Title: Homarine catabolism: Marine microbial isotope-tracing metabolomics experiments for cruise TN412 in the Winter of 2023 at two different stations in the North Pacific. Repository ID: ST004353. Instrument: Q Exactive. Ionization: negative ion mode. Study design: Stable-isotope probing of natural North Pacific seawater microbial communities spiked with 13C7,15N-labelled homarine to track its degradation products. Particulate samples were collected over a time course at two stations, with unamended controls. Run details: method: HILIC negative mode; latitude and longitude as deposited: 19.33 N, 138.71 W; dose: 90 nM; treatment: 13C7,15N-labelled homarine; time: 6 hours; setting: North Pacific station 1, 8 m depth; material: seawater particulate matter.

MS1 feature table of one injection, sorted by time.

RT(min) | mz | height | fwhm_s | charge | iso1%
9.87 | 164.046 | 6.6e4 | 11 | - | -
9.87 | 96.008 | 6.5e4 | 16 | - | -
9.87 | 174.067 | 6.4e4 | 10 | - | -
9.87 | 142.040 | 5.9e4 | 7 | - | -
9.87 | 301.683 | 5.4e4 | 16 | - | -
9.87 | 150.030 | 4.9e4 | 15 | - | -
9.87 | 138.030 | 4.7e4 | 17 | - | -
9.87 | 191.093 | 4.6e4 | 13 | - | -
9.87 | 228.089 | 4.3e4 | 11 | - | -
9.88 | 123.055 | 2.3e5 | 15 | - | -
9.88 | 110.035 | 2.1e5 | 8 | - | -
9.88 | 165.077 | 8.1e4 | 9 | - | -
9.88 | 115.039 | 6.9e4 | 8 | - | -
9.88 | 156.056 | 6.8e4 | 27 | - | -
9.88 | 110.043 | 6.1e4 | 21 | - | -
9.88 | 123.019 | 6.1e4 | 11 | - | -
9.88 | 94.040 | 5.2e4 | 6 | - | -
9.88 | 158.072 | 4.8e4 | 11 | - | -
9.88 | 95.060 | 4.3e4 | 15 | - | -
9.90 | 61.017 | 1.4e5 | 13 | - | -
9.90 | 201.078 | 5.5e4 | 6 | - | -
9.91 | 76.990 | 2.3e5 | 65 | - | -
9.91 | 95.979 | 1.2e5 | 52 | - | -
9.91 | 114.935 | 4.2e4 | 16 | - | -
9.93 | 135.055 | 7.8e4 | 15 | - | -
9.93 | 183.067 | 6.1e4 | 21 | - | -
9.93 | 283.638 | 4.9e4 | 53 | - | -
9.93 | 146.024 | 4.4e4 | 24 | - | -
9.93 | 196.062 | 4.4e4 | 10 | - | -
9.93 | 283.630 | 4.3e4 | 21 | - | -
9.93 | 79.029 | 4.2e4 | 17 | - | -
9.97 | 134.960 | 8.7e4 | 30 | - | -
9.97 | 129.091 | 5.4e4 | 54 | - | -
9.99 | 75.993 | 2.3e5 | 72 | - | -
9.99 | 190.974 | 1.6e5 | 21 | - | -
10.00 | 268.071 | 5.7e4 | 25 | - | -
10.02 | 198.956 | 6.7e4 | 21 | - | -
10.02 | 256.236 | 4.8e4 | 28 | - | -
10.04 | 134.981 | 1.1e5 | 28 | - | -
10.05 | 172.976 | 9.3e4 | 23 | - | -
10.05 | 121.028 | 8.0e4 | 53 | - | -
10.07 | 132.983 | 3.9e5 | 26 | - | -
10.07 | 140.965 | 1.4e5 | 21 | - | -
10.07 | 192.972 | 8.4e4 | 24 | - | -
10.07 | 129.055 | 4.4e4 | 16 | - | -
10.08 | 76.990 | 2.4e5 | 34 | - | -
10.08 | 116.927 | 8.8e4 | 16 | - | -
10.08 | 256.947 | 6.2e4 | 21 | - | -
10.08 | 61.036 | 5.6e4 | 17 | - | -
10.08 | 94.913 | 4.3e4 | 18 | - | -
10.10 | 133.984 | 1.1e5 | 27 | - | -
10.10 | 337.906 | 4.5e4 | 16 | - | -
10.11 | 253.093 | 1.3e5 | 9 | - | -
10.11 | 148.961 | 4.9e4 | 28 | - | -
10.13 | 180.957 | 6.1e4 | 19 | - | -
10.14 | 152.046 | 6.1e4 | 7 | - | -
10.14 | 140.046 | 5.5e4 | 8 | - | -
10.14 | 158.071 | 5.3e4 | 8 | - | -
10.14 | 203.093 | 5.0e4 | 6 | - | -
10.14 | 72.008 | 4.9e4 | 25 | - | -
10.14 | 142.040 | 4.2e4 | 8 | - | -
10.16 | 191.975 | 6.7e4 | 27 | - | -
10.16 | 260.981 | 6.2e4 | 11 | - | -
10.17 | 180.066 | 4.5e4 | 16 | - | -
10.19 | 258.983 | 5.7e4 | 15 | - | -
10.21 | 95.975 | 4.1e4 | 25 | - | -
10.22 | 96.969 | 2.8e5 | 5 | - | -
10.22 | 136.876 | 7.1e4 | 7 | - | -
10.22 | 190.942 | 5.2e4 | 10 | - | -
10.24 | 67.029 | 6.2e4 | 11 | - | -
10.24 | 96.008 | 4.4e4 | 17 | - | -
10.25 | 165.019 | 4.2e4 | 25 | - | -
10.27 | 199.805 | 4.5e5 | 3 | - | -
10.27 | 160.841 | 4.3e5 | 10 | - | -
10.27 | 164.835 | 1.4e5 | 11 | - | -
10.27 | 201.802 | 1.1e5 | 6 | - | -
10.27 | 206.789 | 1.1e5 | 7 | - | -
10.27 | 204.791 | 9.0e4 | 7 | - | -
10.27 | 208.786 | 7.5e4 | 6 | - | -
10.27 | 135.067 | 6.7e4 | 8 | - | -
10.29 | 92.927 | 2.7e5 | 5 | - | -
10.29 | 152.947 | 5.9e4 | 15 | - | -
10.30 | 215.033 | 1.0e5 | 10 | - | -
10.30 | 150.950 | 9.2e4 | 13 | - | -
10.30 | 208.940 | 4.8e4 | 11 | - | -
10.30 | 228.904 | 4.6e4 | 17 | - | -
10.32 | 162.838 | 4.3e5 | 10 | - | -
10.32 | 98.966 | 2.9e5 | 7 | - | -
10.32 | 94.924 | 2.8e5 | 6 | - | -
10.33 | 187.097 | 2.0e5 | 10 | - | -
10.33 | 140.872 | 6.3e4 | 14 | - | -
10.36 | 134.864 | 6.1e4 | 41 | - | -
10.36 | 93.044 | 5.1e4 | 9 | - | -
10.38 | 244.083 | 3.0e5 | 11 | 1 | 19
10.38 | 138.874 | 1.7e5 | 14 | - | -
10.38 | 136.877 | 1.6e5 | 13 | - | -
10.38 | 182.929 | 5.7e4 | 27 | - | -
10.38 | 164.839 | 5.4e4 | 19 | - | -
10.39 | 155.001 | 2.8e5 | 27 | - | -
10.39 | 134.894 | 2.8e5 | 42 | - | -
10.39 | 136.891 | 9.8e4 | 33 | - | -
10.39 | 135.894 | 4.2e4 | 41 | - | -
10.44 | 94.924 | 3.9e5 | 11 | - | -
10.44 | 214.081 | 1.2e5 | 12 | - | -
10.44 | 61.002 | 1.1e5 | 6 | - | -
10.44 | 132.867 | 8.5e4 | 28 | - | -
10.44 | 210.931 | 4.8e4 | 28 | - | -
10.46 | 170.913 | 1.1e5 | 38 | - | -
10.47 | 208.934 | 9.9e4 | 34 | - | -
10.50 | 174.839 | 2.3e5 | 17 | 1 | 13
10.50 | 210.840 | 5.4e4 | 14 | - | -
10.52 | 172.841 | 1.6e5 | 18 | 1 | 18
10.52 | 61.036 | 5.4e4 | 17 | - | -
10.52 | 162.842 | 5.1e4 | 32 | - | -
10.53 | 186.882 | 1.4e5 | 22 | - | -
10.53 | 227.810 | 6.7e4 | 15 | - | -
10.53 | 61.027 | 6.1e4 | 20 | - | -
10.55 | 204.848 | 1.5e5 | 13 | 1 | 20
10.55 | 228.806 | 1.2e5 | 16 | - | -
10.55 | 144.869 | 1.2e5 | 6 | - | -
10.55 | 312.909 | 5.1e4 | 21 | - | -
10.55 | 230.803 | 4.3e4 | 10 | - | -
10.56 | 206.845 | 1.7e5 | 19 | 1 | 25
10.56 | 282.771 | 5.8e4 | 17 | - | -
10.58 | 224.812 | 3.5e5 | 14 | 1 | 23
10.58 | 168.916 | 1.1e5 | 45 | - | -
10.58 | 284.768 | 8.1e4 | 13 | - | -
10.59 | 61.017 | 7.1e4 | 14 | - | -
10.59 | 216.856 | 6.1e4 | 14 | - | -
10.59 | 188.847 | 5.8e4 | 17 | - | -
10.59 | 187.883 | 5.2e4 | 19 | - | -
10.59 | 286.765 | 4.9e4 | 11 | - | -
10.59 | 189.880 | 4.6e4 | 20 | - | -
10.61 | 188.879 | 1.8e5 | 26 | - | -
10.61 | 222.815 | 1.6e5 | 13 | - | -
10.61 | 190.877 | 1.0e5 | 26 | - | -
10.63 | 214.859 | 9.4e4 | 19 | - | -
10.63 | 190.844 | 4.4e4 | 16 | - | -
10.64 | 212.862 | 7.1e4 | 25 | - | -
10.66 | 133.886 | 4.7e5 | 29 | - | -
10.66 | 195.810 | 4.6e5 | 7 | - | -
10.66 | 164.835 | 1.8e5 | 4 | - | -
10.66 | 130.040 | 1.7e5 | 4 | - | -
10.66 | 122.035 | 1.4e5 | 4 | - | -
10.66 | 96.921 | 9.9e4 | 63 | - | -
10.66 | 74.961 | 7.4e4 | 33 | - | -
10.66 | 108.019 | 5.1e4 | 27 | - | -
10.66 | 280.774 | 4.6e4 | 13 | - | -
10.73 | 246.057 | 2.4e5 | 49 | - | -
10.75 | 214.081 | 8.2e4 | 6 | - | -
10.76 | 187.061 | 4.5e4 | 26 | - | -
10.78 | 291.067 | 4.5e4 | 11 | - | -
10.80 | 197.807 | 4.6e5 | 6 | - | -
10.80 | 109.040 | 2.4e5 | 15 | - | -
10.80 | 121.051 | 1.6e5 | 7 | - | -
10.80 | 133.051 | 1.2e5 | 9 | - | -
10.80 | 181.071 | 8.9e4 | 17 | - | -
10.80 | 196.064 | 7.3e4 | 52 | - | -
10.80 | 144.056 | 6.2e4 | 15 | - | -
10.80 | 172.062 | 5.9e4 | 8 | - | -
10.80 | 146.071 | 4.4e4 | 8 | - | -
10.80 | 162.067 | 4.2e4 | 14 | - | -
10.83 | 145.051 | 2.0e5 | 19 | - | -
10.83 | 248.053 | 1.2e5 | 55 | - | -
10.83 | 171.067 | 9.2e4 | 15 | - | -
10.83 | 219.045 | 8.0e4 | 17 | - | -
10.83 | 116.024 | 4.8e4 | 15 | - | -
10.83 | 198.078 | 4.7e4 | 15 | - | -
10.86 | 289.070 | 1.3e5 | 13 | - | -
10.86 | 214.081 | 7.3e4 | 18 | - | -
10.87 | 217.048 | 2.4e5 | 17 | - | -
10.91 | 87.008 | 1.1e5 | 11 | - | -
10.95 | 130.040 | 1.3e5 | 8 | - | -
10.95 | 89.013 | 4.9e4 | 17 | - | -
10.97 | 90.009 | 1.1e5 | 14 | - | -
10.97 | 327.120 | 4.2e4 | 11 | - | -
11.03 | 61.001 | 1.2e5 | 13 | - | -
11.05 | 83.024 | 4.7e5 | 11 | - | -
11.05 | 167.020 | 2.2e5 | 10 | - | -
11.05 | 154.017 | 1.7e5 | 13 | - | -
11.05 | 112.998 | 5.5e4 | 34 | - | -
11.05 | 250.049 | 4.5e4 | 25 | - | -
11.06 | 69.008 | 9.5e4 | 34 | - | -
11.08 | 191.056 | 7.2e4 | 10 | - | -
11.09 | 149.045 | 4.6e4 | 9 | - | -
11.11 | 94.924 | 3.9e5 | 9 | - | -
11.11 | 245.043 | 2.1e5 | 9 | - | -
11.11 | 89.023 | 1.2e5 | 61 | - | -
11.13 | 135.029 | 2.2e5 | 10 | - | -
11.16 | 173.082 | 5.5e4 | 14 | - | -
11.16 | 111.019 | 4.2e4 | 32 | - | -
11.17 | 92.024 | 1.6e5 | 11 | - | -
11.17 | 122.035 | 1.1e5 | 8 | - | -
11.17 | 134.035 | 9.5e4 | 15 | - | -
11.17 | 148.051 | 9.0e4 | 7 | - | -
11.17 | 147.067 | 6.6e4 | 11 | - | -
11.17 | 167.078 | 4.4e4 | 9 | - | -
11.21 | 203.056 | 7.3e4 | 7 | - | -
11.22 | 94.924 | 3.8e5 | 17 | - | -
11.22 | 121.051 | 9.6e4 | 17 | - | -
11.24 | 89.969 | 1.6e5 | 10 | - | -
11.24 | 695.999 | 4.2e4 | 6 | - | -
11.25 | 87.008 | 1.5e5 | 30 | - | -
11.25 | 197.973 | 1.2e5 | 14 | - | -
11.25 | 144.969 | 9.2e4 | 16 | - | -
11.25 | 464.987 | 4.5e4 | 9 | - | -
11.27 | 195.976 | 2.2e5 | 15 | - | -
11.27 | 160.841 | 1.9e5 | 6 | - | -
11.27 | 193.979 | 1.7e5 | 16 | - | -
11.27 | 162.838 | 1.6e5 | 6 | - | -
11.27 | 301.983 | 6.4e4 | 12 | - | -
11.27 | 694.668 | 5.5e4 | 9 | - | -
11.27 | 328.484 | 5.4e4 | 10 | - | -
11.27 | 106.922 | 5.4e4 | 7 | - | -
11.27 | 246.982 | 5.0e4 | 11 | - | -
11.27 | 356.983 | 4.9e4 | 8 | - | -
11.27 | 108.919 | 4.5e4 | 12 | - | -
11.27 | 462.990 | 4.3e4 | 15 | - | -
11.27 | 250.976 | 4.2e4 | 12 | - | -
11.28 | 87.971 | 3.1e5 | 12 | - | -
11.28 | 140.975 | 3.0e5 | 12 | - | -
11.28 | 142.972 | 3.0e5 | 15 | - | -
11.28 | 125.945 | 7.0e4 | 12 | - | -
11.28 | 303.980 | 6.0e4 | 11 | - | -
11.28 | 330.481 | 5.0e4 | 8 | - | -
11.28 | 286.107 | 4.9e4 | 9 | - | -
11.28 | 355.985 | 4.9e4 | 6 | - | -
11.28 | 179.056 | 4.7e4 | 10 | - | -
11.28 | 236.114 | 4.4e4 | 10 | - | -
11.30 | 74.939 | 2.8e5 | 16 | - | -
11.30 | 112.984 | 9.2e4 | 29 | - | -
11.30 | 123.948 | 8.2e4 | 9 | - | -
11.31 | 329.483 | 5.0e4 | 11 | - | -
11.31 | 838.007 | 4.3e4 | 16 | - | -
11.33 | 184.007 | 3.5e5 | 31 | 1 | 10
11.33 | 136.880 | 7.8e4 | 10 | - | -
11.34 | 179.093 | 4.3e4 | 10 | - | -
11.36 | 92.927 | 4.7e5 | 7 | - | -
11.36 | 63.991 | 6.3e4 | 16 | - | -
11.38 | 146.866 | 2.4e5 | 49 | - | -
11.38 | 114.919 | 2.3e5 | 41 | - | -
11.38 | 144.869 | 2.2e5 | 50 | - | -
11.38 | 126.903 | 9.5e4 | 40 | - | -
11.38 | 148.863 | 8.7e4 | 45 | - | -
11.38 | 118.050 | 5.4e4 | 8 | - | -
11.39 | 117.018 | 3.1e5 | 25 | - | -
11.39 | 206.845 | 2.8e5 | 4 | - | -
11.39 | 188.879 | 2.5e5 | 4 | - | -
11.39 | 186.882 | 2.0e5 | 4 | - | -
11.39 | 208.843 | 1.7e5 | 4 | - | -
11.39 | 159.905 | 1.7e5 | 7 | - | -
11.39 | 214.859 | 1.4e5 | 4 | - | -
11.39 | 88.003 | 7.0e4 | 29 | - | -
11.39 | 189.880 | 6.5e4 | 4 | - | -
11.39 | 216.856 | 5.4e4 | 4 | - | -
11.39 | 108.936 | 4.9e4 | 8 | - | -
11.39 | 172.910 | 4.4e4 | 4 | - | -
11.41 | 170.913 | 1.7e5 | 5 | - | -
11.41 | 168.916 | 1.6e5 | 5 | - | -
11.41 | 150.949 | 8.0e4 | 4 | - | -
11.41 | 215.033 | 7.4e4 | 17 | - | -
11.41 | 132.867 | 7.0e4 | 8 | - | -
11.41 | 162.842 | 5.3e4 | 6 | - | -
11.42 | 115.003 | 2.2e5 | 12 | - | -
11.42 | 160.841 | 1.1e5 | 5 | - | -
11.42 | 134.864 | 5.8e4 | 5 | - | -
11.44 | 162.838 | 1.3e5 | 5 | - | -
11.44 | 197.807 | 1.2e5 | 4 | - | -
11.44 | 208.940 | 8.1e4 | 4 | - | -
11.44 | 152.947 | 7.3e4 | 6 | - | -
11.44 | 210.938 | 4.9e4 | 6 | - | -
11.44 | 170.833 | 4.1e4 | 5 | - | -
11.45 | 80.916 | 3.5e5 | 7 | - | -
11.45 | 148.051 | 1.9e5 | 6 | - | -
11.45 | 136.051 | 1.6e5 | 6 | - | -
11.45 | 122.035 | 1.2e5 | 9 | - | -
11.45 | 124.051 | 1.1e5 | 4 | - | -
11.45 | 110.035 | 9.7e4 | 6 | - | -
11.45 | 175.062 | 8.4e4 | 8 | - | -
11.45 | 108.019 | 8.3e4 | 8 | - | -
11.45 | 149.046 | 6.1e4 | 10 | - | -
11.45 | 96.056 | 5.4e4 | 11 | - | -
11.45 | 189.078 | 5.2e4 | 6 | - | -
11.45 | 142.916 | 5.1e4 | 6 | - | -
11.47 | 80.964 | 3.5e5 | 8 | - | -
11.47 | 129.018 | 2.9e5 | 8 | - | -
11.48 | 85.028 | 1.2e5 | 11 | - | -
11.48 | 115.039 | 1.1e5 | 25 | - | -
11.48 | 141.000 | 9.2e4 | 8 | - | -
11.48 | 61.004 | 4.1e4 | 6 | - | -
11.50 | 75.993 | 3.2e5 | 7 | - | -
11.50 | 123.901 | 4.3e4 | 51 | - | -
11.52 | 243.099 | 7.1e4 | 8 | - | -
11.53 | 311.897 | 4.5e4 | 17 | - | -
11.55 | 129.055 | 4.9e4 | 24 | - | -
11.55 | 69.008 | 4.6e4 | 8 | - | -
11.55 | 310.898 | 4.4e4 | 7 | - | -
11.56 | 109.040 | 4.5e5 | 5 | - | -
11.56 | 80.964 | 4.4e5 | 18 | - | -
11.56 | 132.056 | 3.8e5 | 5 | - | -
11.56 | 145.051 | 2.0e5 | 5 | - | -
11.56 | 92.024 | 1.9e5 | 5 | - | -
11.56 | 105.045 | 1.8e5 | 4 | - | -
11.56 | 148.051 | 1.7e5 | 5 | - | -
11.56 | 121.051 | 1.6e5 | 6 | - | -
11.56 | 163.062 | 1.5e5 | 5 | - | -
11.56 | 136.051 | 1.4e5 | 5 | - | -
11.56 | 130.040 | 1.4e5 | 13 | - | -
11.56 | 131.035 | 1.4e5 | 5 | - | -
11.56 | 82.029 | 1.3e5 | 4 | - | -
11.56 | 90.009 | 1.3e5 | 8 | - | -
11.56 | 134.035 | 1.3e5 | 5 | - | -
11.56 | 159.067 | 1.3e5 | 5 | - | -
11.56 | 66.008 | 1.2e5 | 12 | - | -
11.56 | 157.051 | 1.1e5 | 5 | - | -
11.56 | 133.051 | 1.1e5 | 5 | - | -
11.56 | 118.040 | 1.0e5 | 6 | - | -
11.56 | 171.067 | 1.0e5 | 4 | - | -
11.56 | 150.066 | 1.0e5 | 5 | - | -
11.56 | 186.078 | 7.2e4 | 4 | - | -
11.56 | 121.040 | 6.7e4 | 10 | - | -
11.56 | 162.066 | 6.5e4 | 4 | - | -
11.56 | 172.062 | 5.3e4 | 6 | - | -
11.56 | 137.035 | 5.0e4 | 16 | - | -
11.56 | 99.019 | 4.8e4 | 13 | - | -
11.56 | 212.132 | 4.7e4 | 44 | - | -
11.56 | 177.078 | 4.2e4 | 5 | - | -
11.56 | 89.013 | 4.1e4 | 9 | - | -
11.58 | 76.969 | 4.1e5 | 10 | - | -
11.59 | 166.054 | 3.1e5 | 138 | - | -
11.61 | 61.001 | 2.5e5 | 16 | - | -
11.61 | 300.924 | 4.1e4 | 12 | - | -
11.63 | 88.039 | 1.3e5 | 8 | - | -
11.63 | 116.927 | 1.1e5 | 18 | - | -
11.63 | 61.004 | 4.6e4 | 8 | - | -
11.66 | 95.975 | 2.7e5 | 11 | - | -
11.66 | 135.982 | 5.1e4 | 32 | - | -
11.67 | 157.123 | 1.1e5 | 31 | - | -
11.67 | 100.984 | 6.4e4 | 60 | - | -
11.67 | 170.996 | 5.8e4 | 20 | - | -
11.69 | 78.966 | 7.1e4 | 12 | - | -
11.69 | 151.039 | 4.8e4 | 23 | - | -
11.71 | 154.947 | 3.5e5 | 9 | - | -
11.71 | 96.976 | 2.7e5 | 13 | - | -
11.71 | 192.951 | 6.8e4 | 7 | - | -
11.71 | 61.027 | 6.7e4 | 23 | - | -
11.71 | 194.905 | 6.7e4 | 10 | - | -
11.71 | 174.954 | 6.5e4 | 10 | - | -
11.71 | 152.970 | 6.3e4 | 10 | - | -
11.71 | 171.006 | 6.2e4 | 10 | - | -
11.71 | 174.940 | 5.8e4 | 16 | - | -
11.71 | 232.925 | 5.7e4 | 6 | - | -
11.71 | 126.002 | 5.7e4 | 7 | - | -
11.71 | 177.078 | 5.1e4 | 6 | - | -
11.71 | 135.970 | 4.5e4 | 20 | - | -
11.71 | 165.040 | 4.4e4 | 10 | - | -
11.72 | 95.979 | 4.2e5 | 14 | 1 | 13
11.72 | 134.960 | 2.6e5 | 17 | 1 | 11
11.72 | 208.934 | 1.7e5 | 8 | - | -
11.74 | 101.060 | 1.2e5 | 119 | - | -
11.74 | 77.968 | 9.8e4 | 13 | - | -
11.74 | 173.957 | 8.0e4 | 10 | - | -
11.74 | 210.932 | 7.1e4 | 8 | - | -
11.74 | 102.055 | 4.9e4 | 63 | - | -
11.75 | 71.013 | 3.3e5 | 11 | - | -
11.75 | 79.956 | 7.9e4 | 9 | - | -
11.77 | 141.000 | 8.6e4 | 17 | - | -
11.80 | 163.062 | 1.5e5 | 5 | - | -
11.80 | 61.004 | 5.3e4 | 9 | - | -
11.80 | 130.027 | 4.6e4 | 9 | - | -
11.80 | 157.997 | 4.3e4 | 6 | - | -
11.81 | 80.964 | 4.2e5 | 22 | - | -
11.81 | 132.056 | 3.6e5 | 6 | - | -
11.81 | 120.056 | 2.3e5 | 6 | - | -
11.81 | 148.051 | 1.4e5 | 6 | - | -
11.81 | 157.051 | 1.3e5 | 7 | - | -
11.81 | 122.035 | 1.3e5 | 6 | - | -
11.81 | 82.029 | 1.2e5 | 5 | - | -
11.81 | 61.036 | 5.9e4 | 51 | - | -
11.81 | 134.071 | 4.9e4 | 7 | - | -
11.85 | 61.017 | 2.2e5 | 9 | - | -
11.92 | 91.029 | 4.0e5 | 6 | - | -
11.92 | 90.009 | 1.9e5 | 5 | - | -
11.92 | 108.019 | 7.7e4 | 14 | - | -
11.92 | 133.040 | 7.4e4 | 13 | - | -
11.92 | 119.024 | 7.4e4 | 16 | - | -
11.92 | 108.056 | 4.4e4 | 19 | - | -
11.92 | 133.059 | 4.3e4 | 13 | - | -
11.94 | 61.001 | 2.7e5 | 10 | - | -
11.96 | 97.040 | 5.9e4 | 17 | - | -
11.98 | 214.080 | 1.6e5 | 49 | - | -
11.98 | 140.965 | 1.2e5 | 70 | - | -
11.98 | 212.017 | 4.4e4 | 85 | - | -
11.99 | 119.060 | 7.1e4 | 10 | - | -
11.99 | 237.124 | 5.6e4 | 67 | - | -
12.01 | 276.102 | 8.8e4 | 10 | - | -
12.02 | 121.051 | 4.0e5 | 4 | - | -
12.02 | 105.045 | 4.0e5 | 4 | - | -
12.02 | 120.056 | 3.7e5 | 4 | - | -
12.02 | 92.024 | 3.4e5 | 6 | - | -
